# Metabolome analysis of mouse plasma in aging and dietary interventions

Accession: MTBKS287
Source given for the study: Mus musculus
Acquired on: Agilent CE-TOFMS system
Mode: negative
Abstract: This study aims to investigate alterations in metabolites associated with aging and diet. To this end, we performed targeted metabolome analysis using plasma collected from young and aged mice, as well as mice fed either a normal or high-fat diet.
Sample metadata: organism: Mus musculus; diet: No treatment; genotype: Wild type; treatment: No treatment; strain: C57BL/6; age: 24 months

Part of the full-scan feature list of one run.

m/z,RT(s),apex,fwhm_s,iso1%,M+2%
120.741,1331,3.1e3,5,-,-
59.698,1331,1.3e4,13,-,-
60.429,1331,4.5e3,7,-,-
92.191,1331,4.1e3,3,-,-
61.090,1331,3.2e3,21,-,-
92.303,1331,2.8e3,6,-,-
92.147,1332,8.9e3,8,-,-
92.236,1333,3.3e3,7,-,-
92.269,1333,3.1e3,13,-,-
60.293,1333,5.5e3,8,-,-
194.984,1333,1.9e3,12,-,-
62.025,1334,2.4e3,12,-,-
123.990,1335,1.9e3,15,-,-
61.464,1335,1.9e3,7,-,-
60.167,1336,6.8e3,7,-,-
92.348,1336,2.7e3,10,-,-
137.048,1336,1.9e3,9,-,-
60.406,1337,4.7e3,5,-,-
58.816,1337,4.2e3,5,-,-
120.614,1337,3.4e3,6,-,-
121.138,1337,2.8e3,9,-,-
121.202,1337,2.4e3,5,-,-
117.985,1337,1.7e3,4,-,-
120.174,1337,7.8e3,21,-,-
121.420,1337,2.0e3,11,-,-
121.510,1337,1.9e3,3,-,-
118.325,1340,2.0e3,6,-,-
119.682,1341,1.2e4,5,-,-
92.133,1341,8.7e3,7,-,-
92.191,1341,4.7e3,9,-,-
60.148,1341,8.5e3,7,-,-
121.484,1341,1.9e3,5,-,-
60.094,1342,1.0e4,12,-,-
60.167,1343,6.8e3,6,-,-
118.274,1343,2.1e3,6,-,-
59.783,1343,1.1e4,6,-,-
118.578,1343,1.9e3,5,-,-
682.025,1344,1.7e3,15,-,-
61.756,1344,1.5e3,7,-,-
96.970,1345,2.0e3,18,-,-
61.811,1345,1.5e3,6,-,-
92.147,1346,8.9e3,11,-,-
120.409,1346,4.5e3,5,-,-
120.550,1346,3.8e3,7,-,-
123.990,1347,2.0e3,5,-,-
120.952,1347,2.6e3,5,-,-
119.650,1349,1.3e4,7,-,-
91.037,1349,1.6e3,10,-,-
137.048,1349,1.7e3,6,-,-
121.587,1349,1.7e3,5,-,-
118.889,1350,1.7e3,6,-,-
682.031,1351,1.7e3,5,-,-
61.564,1351,1.7e3,3,-,-
59.779,1351,1.1e4,9,-,-
92.292,1351,3.1e3,15,-,-
144.996,1351,1.8e3,13,-,-
92.336,1352,2.7e3,7,-,-
120.358,1353,5.2e3,9,-,-
122.047,1353,2.6e3,4,-,-
62.032,1353,2.6e3,15,-,-
194.984,1353,1.9e3,20,-,-
137.044,1353,1.7e3,3,-,-
61.277,1356,2.3e3,5,-,-
118.934,1356,1.7e3,5,-,-
60.211,1357,6.7e3,5,-,-
121.214,1357,2.3e3,6,-,-
92.225,1358,3.7e3,9,-,-
61.117,1358,2.8e3,7,-,-
121.747,1358,1.6e3,5,-,-
120.384,1359,5.0e3,12,-,-
61.674,1359,1.5e3,5,-,-
91.038,1359,3.5e3,3,-,-
77.023,1359,2.5e3,6,-,-
118.928,1359,1.8e3,5,-,-
137.048,1359,1.6e3,13,-,-
60.410,1361,4.7e3,7,-,-
92.527,1361,1.6e3,4,-,-
120.537,1363,3.9e3,5,-,-
194.989,1363,1.7e3,8,-,-
92.163,1363,4.7e3,7,-,-
58.874,1364,4.0e3,6,-,-
120.933,1364,2.5e3,5,-,-
124.040,1364,1.7e3,14,-,-
144.996,1364,1.6e3,8,-,-
61.719,1365,1.5e3,6,-,-
92.133,1365,9.3e3,13,-,-
61.473,1365,1.8e3,7,-,-
61.555,1366,1.7e3,4,-,-
121.188,1367,2.5e3,7,-,-
61.163,1367,2.3e3,4,-,-
106.022,1367,1.8e3,71,-,-
59.937,1367,8.0e3,5,-,-
61.090,1367,3.1e3,12,-,-
106.018,1367,1.6e3,6,-,-
60.207,1368,6.4e3,8,-,-
120.435,1368,4.4e3,7,-,-
118.198,1368,2.2e3,3,-,-
60.113,1369,8.7e3,7,-,-
58.942,1369,4.6e3,6,-,-
58.701,1369,4.2e3,5,-,-
61.309,1369,2.1e3,6,-,-
137.044,1369,1.4e3,9,-,-
60.646,1370,3.3e3,5,-,-
124.035,1370,1.5e3,8,-,-
61.409,1371,1.9e3,11,-,-
123.990,1371,1.9e3,6,-,-
119.931,1371,7.2e3,5,-,-
118.807,1371,1.6e3,6,-,-
58.785,1372,4.2e3,3,-,-
60.492,1372,4.1e3,6,-,-
118.401,1372,2.0e3,5,-,-
118.629,1372,1.9e3,11,-,-
92.191,1373,4.1e3,24,-,-
118.060,1373,2.0e3,7,-,-
59.855,1374,9.0e3,5,-,-
60.469,1375,4.3e3,7,-,-
58.463,1375,1.6e3,9,-,-
121.818,1375,1.5e3,8,-,-
61.701,1375,1.5e3,7,-,-
59.983,1377,1.3e4,19,-,-
118.129,1377,2.2e3,5,-,-
92.515,1377,1.8e3,5,-,-
96.970,1377,1.7e3,14,-,-
58.741,1378,4.2e3,4,-,-
60.773,1378,2.9e3,7,-,-
294.982,1379,1.6e3,51,-,-
118.413,1379,1.9e3,5,-,-
58.714,1380,3.9e3,6,-,-
118.869,1380,1.6e3,7,-,-
92.382,1381,2.5e3,4,-,-
682.012,1381,1.9e3,6,-,-
60.664,1381,3.4e3,5,-,-
118.199,1381,2.0e3,7,-,-
121.741,1381,1.5e3,5,-,-
61.802,1381,1.4e3,9,-,-
144.991,1382,2.0e3,9,-,-
118.010,1382,1.9e3,5,-,-
92.133,1383,8.6e3,7,10,-
58.874,1383,4.3e3,4,-,-
121.170,1383,2.4e3,5,-,-
194.989,1383,1.8e3,6,-,-
58.776,1385,4.0e3,7,-,-
120.946,1385,2.4e3,7,-,-
118.928,1385,1.8e3,7,-,-
60.248,1386,5.8e3,5,-,-
120.735,1386,3.1e3,5,-,-
96.974,1386,1.8e3,7,-,-
144.996,1386,1.6e3,5,-,-
121.638,1386,1.6e3,6,-,-
60.117,1387,8.7e3,4,-,-
60.185,1387,6.9e3,17,-,-
58.883,1387,4.1e3,7,-,-
118.427,1387,2.0e3,5,-,-
106.022,1387,1.9e3,10,-,-
118.959,1387,1.6e3,5,-,-
120.767,1388,3.1e3,5,-,-
121.317,1388,2.2e3,7,-,-
60.868,1389,2.6e3,5,-,-
118.685,1389,1.8e3,7,-,-
123.990,1389,1.9e3,10,-,-
61.697,1389,1.5e3,6,-,-
294.982,1389,1.4e3,39,-,-
58.942,1390,4.6e3,7,-,-
118.515,1390,1.9e3,3,-,-
61.441,1390,1.8e3,9,-,-
60.089,1391,1.0e4,8,-,-
60.121,1391,8.9e3,9,-,-
60.411,1391,4.6e3,8,-,-
61.109,1391,2.8e3,9,-,-
61.163,1391,2.3e3,5,-,-
60.166,1391,7.4e3,11,-,-
118.325,1392,2.1e3,9,-,-
60.148,1393,7.2e3,8,-,-
58.776,1393,4.0e3,8,-,-
120.722,1393,3.0e3,5,-,-
682.022,1395,1.9e3,88,-,-
96.974,1395,1.7e3,7,-,-
137.048,1395,1.7e3,23,-,-
120.174,1395,7.8e3,11,-,-
60.936,1395,2.4e3,7,-,-
106.018,1395,1.6e3,5,-,-
119.918,1397,7.3e3,4,-,-
60.446,1397,4.4e3,5,-,-
92.337,1397,2.7e3,8,-,-
118.047,1397,2.0e3,6,-,-
194.984,1397,1.9e3,45,-,-
118.104,1398,2.1e3,5,-,-
58.736,1399,4.2e3,7,-,-
61.181,1399,2.4e3,5,-,-
121.234,1399,2.4e3,7,-,-
61.373,1399,2.0e3,5,-,-
94.992,1399,1.4e3,14,-,-
120.754,1399,2.9e3,7,-,-
91.035,1399,1.7e3,7,-,-
59.932,1400,7.7e3,5,-,-
60.827,1400,2.8e3,13,-,-
60.094,1401,9.6e3,4,-,-
60.628,1401,3.3e3,8,-,-
58.634,1401,3.9e3,7,-,-
61.774,1401,1.5e3,17,-,-
96.970,1402,1.6e3,3,-,-
61.806,1403,1.5e3,6,-,-
60.185,1403,6.7e3,6,-,-
118.616,1403,2.0e3,5,-,-
118.262,1404,2.1e3,9,-,-
106.022,1404,1.7e3,13,-,-
92.555,1405,1.5e3,6,-,-
61.113,1405,2.9e3,3,-,-
118.161,1406,2.0e3,7,-,-
61.464,1406,1.7e3,9,-,-
61.783,1406,1.4e3,8,-,-
121.728,1406,1.4e3,5,-,-
120.244,1408,5.8e3,3,-,-
407.280,1408,3.9e3,23,29,-
92.133,1408,9.0e3,10,-,-
120.575,1408,3.8e3,10,-,-
121.638,1408,1.6e3,6,-,-
92.538,1408,1.5e3,5,-,-
120.524,1409,3.9e3,8,-,-
124.035,1409,1.7e3,15,-,-
92.583,1409,1.5e3,3,-,-
58.933,1410,4.6e3,6,-,-
137.044,1410,1.8e3,7,-,-
118.959,1410,1.7e3,6,-,-
60.664,1410,3.2e3,3,-,-
121.548,1410,1.7e3,5,-,-
92.560,1410,1.5e3,5,-,-
92.219,1411,3.7e3,8,-,-
118.928,1411,1.8e3,5,-,-
59.914,1412,8.0e3,5,-,-
60.185,1412,6.5e3,21,-,-
122.042,1412,2.9e3,7,-,-
92.437,1412,2.0e3,5,-,-
144.996,1412,1.7e3,9,-,-
123.990,1412,2.1e3,28,-,-
61.095,1413,3.0e3,5,-,-
121.818,1413,1.5e3,14,-,-
61.811,1414,1.5e3,6,-,-
59.860,1414,9.0e3,6,-,-
120.174,1414,7.7e3,9,-,-
60.628,1414,3.4e3,7,-,-
120.742,1414,3.0e3,5,-,-
60.882,1414,2.6e3,6,-,-
137.048,1414,1.9e3,23,-,-
92.133,1416,9.1e3,21,-,-
58.942,1416,4.5e3,4,-,-
60.528,1416,3.7e3,6,-,-
118.642,1416,1.8e3,7,-,-
58.732,1417,4.2e3,5,-,-
194.984,1417,1.7e3,13,-,-
118.895,1417,1.7e3,7,-,-
77.994,1418,3.2e3,116,-,-
61.646,1418,1.5e3,5,-,-
118.237,1418,2.1e3,5,-,-
60.727,1419,3.1e3,6,-,-
121.253,1419,2.3e3,4,-,-
96.974,1420,1.6e3,46,-,-
137.044,1420,1.6e3,5,-,-
62.028,1420,2.2e3,8,-,-
121.381,1420,2.1e3,8,-,-
120.908,1421,2.6e3,7,-,-
60.207,1422,6.0e3,8,-,-
120.511,1422,4.0e3,9,-,-
58.543,1422,2.9e3,8,-,-
60.433,1422,4.5e3,10,-,-
59.671,1423,1.4e4,3,-,-
61.701,1423,1.5e3,3,-,-
58.758,1424,4.0e3,6,-,-
60.759,1424,2.9e3,5,-,-
61.418,1425,1.8e3,5,-,-
61.573,1425,1.6e3,5,-,-
61.797,1425,1.5e3,6,-,-
294.976,1425,1.5e3,4,-,-
121.754,1426,1.5e3,6,-,-
92.437,1426,1.9e3,10,-,-
124.040,1426,1.6e3,13,-,-
120.843,1427,2.9e3,4,-,-
60.302,1428,5.4e3,5,-,-
77.997,1428,3.0e3,5,-,-
61.765,1428,1.5e3,3,-,-
58.942,1428,4.7e3,5,-,-
121.612,1428,1.6e3,5,-,-
155.004,1429,1.5e3,62,-,-
59.842,1430,9.1e3,9,-,-
120.243,1430,5.9e3,3,-,-
61.136,1430,2.5e3,3,-,-
144.991,1430,2.0e3,21,-,-
61.109,1430,2.9e3,5,-,-
134.047,1430,2.1e3,7,-,-
59.788,1431,1.0e4,5,-,-
60.578,1431,3.6e3,5,-,-
60.741,1431,2.9e3,5,-,-
120.173,1432,7.7e3,8,-,-
58.714,1432,4.2e3,4,-,-
60.718,1432,3.2e3,7,-,-
92.442,1432,2.1e3,6,-,-
92.191,1433,4.0e3,24,-,-
60.221,1434,6.2e3,5,-,-
118.357,1434,2.0e3,6,-,-
92.493,1434,1.8e3,5,-,-
60.632,1434,3.4e3,6,-,-
61.350,1435,2.1e3,7,-,-
58.749,1436,4.3e3,7,-,-
60.478,1436,4.1e3,3,-,-
121.420,1436,2.0e3,11,-,-
61.455,1436,1.7e3,3,-,-
118.806,1436,1.7e3,6,-,-
60.094,1437,9.9e3,31,-,-
60.302,1437,5.4e3,8,-,-
58.852,1437,4.2e3,9,-,-
118.566,1437,1.8e3,5,-,-
61.642,1437,1.7e3,5,-,-
137.048,1438,1.6e3,13,-,-
60.167,1438,6.9e3,17,-,-
120.588,1438,3.7e3,8,-,-
118.464,1438,2.0e3,9,-,-
682.029,1438,1.9e3,8,-,-
60.741,1440,3.0e3,7,-,-
120.204,1440,7.6e3,12,-,-
58.741,1440,4.3e3,6,-,-
58.883,1440,4.2e3,6,-,-
60.718,1440,3.3e3,5,-,-
124.036,1440,1.6e3,3,-,-
92.213,1441,3.9e3,8,-,-
60.564,1441,3.7e3,8,-,-
144.996,1441,1.9e3,25,-,-
121.804,1441,1.5e3,7,-,-
61.090,1442,3.2e3,29,-,-
58.821,1443,4.1e3,5,-,-
122.037,1443,2.6e3,6,-,-
121.304,1444,2.2e3,7,-,-
106.022,1444,1.8e3,31,-,-
94.992,1444,1.5e3,45,-,-
92.147,1446,8.4e3,4,-,-
120.537,1446,3.8e3,3,-,-
194.989,1446,1.7e3,5,-,-
682.021,1446,1.9e3,6,-,-
194.984,1446,1.9e3,24,-,-
58.803,1447,4.1e3,3,-,-
58.660,1447,3.9e3,5,-,-
62.027,1447,2.5e3,16,-,-
59.979,1448,1.3e4,7,-,-
59.833,1448,9.3e3,9,-,-
60.401,1448,4.5e3,5,-,-
120.946,1448,2.6e3,11,-,-
61.191,1448,2.5e3,5,-,-
61.614,1448,1.6e3,7,-,-
696.028,1448,1.4e3,62,-,-
118.927,1449,1.8e3,7,-,-
118.724,1449,1.8e3,7,-,-
60.433,1450,4.2e3,6,-,-
60.203,1450,6.3e3,8,-,-
92.269,1450,3.1e3,11,-,-
120.907,1450,2.6e3,4,-,-
144.991,1450,1.9e3,16,-,-
120.601,1451,3.7e3,5,-,-
92.337,1451,2.5e3,5,-,-
60.167,1452,6.7e3,16,-,-
120.447,1452,4.3e3,7,-,-
467.303,1452,2.4e3,23,-,-
92.133,1453,9.0e3,7,-,-
514.284,1453,6.1e3,23,-,-
120.281,1453,5.5e3,4,-,-
119.683,1454,1.3e4,5,-,-
60.302,1454,5.1e3,3,-,-
120.703,1454,3.1e3,7,-,-
118.085,1454,1.9e3,7,-,-
119.989,1455,6.6e3,7,-,-
61.236,1455,2.2e3,7,-,-
121.734,1455,1.8e3,5,-,-
120.639,1456,3.5e3,8,-,-
60.650,1456,3.3e3,5,-,-
121.253,1456,2.3e3,7,-,-
62.032,1456,2.2e3,9,-,-
682.014,1456,1.9e3,5,-,-
121.522,1456,1.7e3,7,-,-
59.779,1456,1.0e4,6,-,-
60.909,1456,2.6e3,6,-,-
515.287,1456,1.9e3,23,-,-
118.927,1456,1.9e3,7,-,-
119.861,1458,8.3e3,7,-,-
120.173,1458,8.0e3,31,-,-
120.211,1458,6.4e3,8,-,-
194.984,1458,2.2e3,38,-,-
121.689,1458,1.6e3,7,-,-
58.754,1458,3.9e3,5,-,-
92.482,1458,1.9e3,4,-,-
61.436,1458,1.8e3,7,-,-
144.991,1460,1.9e3,13,-,-
60.863,1460,2.8e3,7,-,-
194.988,1460,1.5e3,7,-,-
121.407,1462,2.0e3,7,-,-
118.047,1462,1.8e3,7,-,-
62.028,1463,2.5e3,7,-,-
60.827,1464,2.9e3,6,-,-
61.509,1464,1.7e3,6,-,-
60.275,1464,5.5e3,5,-,-
59.914,1466,7.9e3,8,-,-
118.489,1466,2.2e3,8,-,-
92.459,1466,2.0e3,5,-,-
